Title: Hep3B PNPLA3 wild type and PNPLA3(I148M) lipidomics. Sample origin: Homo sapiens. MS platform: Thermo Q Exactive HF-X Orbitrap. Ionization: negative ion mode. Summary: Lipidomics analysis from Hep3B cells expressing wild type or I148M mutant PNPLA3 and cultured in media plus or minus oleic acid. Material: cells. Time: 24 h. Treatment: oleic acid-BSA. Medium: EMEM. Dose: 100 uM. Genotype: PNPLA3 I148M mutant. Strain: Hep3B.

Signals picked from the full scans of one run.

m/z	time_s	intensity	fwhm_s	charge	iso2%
221.8884	48	2.4e6	5	-	-
219.8914	48	2.4e6	5	-	-
223.8855	48	6.8e5	5	-	-
203.7986	49	6.2e5	5	-	-
268.8010	51	1.1e6	5	-	-
292.0723	51	9.0e5	4	-	-
228.9026	51	8.3e5	4	-	-
270.7980	51	7.4e5	3	-	-
266.8038	51	6.8e5	4	-	-
288.8585	51	6.0e5	5	-	-
286.8615	51	5.6e5	3	-	-
210.8418	51	5.5e5	5	-	-
276.8327	51	4.9e5	3	-	-
230.8996	51	4.9e5	5	-	-
278.8297	51	4.7e5	5	-	-
218.8736	51	4.5e5	4	-	-
208.8446	51	4.3e5	5	-	-
220.8707	51	3.9e5	4	-	-
326.7593	51	3.8e5	3	-	-
242.0796	52	2.3e6	7	1	1
238.9314	52	2.1e6	5	1	32
306.9190	52	1.9e6	6	-	-
214.0482	52	1.5e6	7	1	-
296.8902	52	9.4e5	4	-	-
264.9344	52	8.5e5	5	-	-
374.9065	52	7.8e5	5	-	-
298.8872	52	6.8e5	4	-	-
308.9160	52	6.0e5	5	-	-
322.8929	52	5.5e5	3	-	-
364.8776	52	5.3e5	3	-	-
254.9054	52	4.1e5	4	-	-
442.8938	52	4.1e5	5	-	-
369.0437	52	4.1e5	9	1	-
248.9603	53	4.4e6	7	1	2
302.1009	53	3.4e6	7	1	2
316.9477	53	2.3e6	5	1	-
384.9353	53	8.3e5	5	1	-
328.9794	53	7.5e5	5	-	-
218.1030	53	6.8e5	8	-	-
370.0884	53	5.6e5	6	-	-
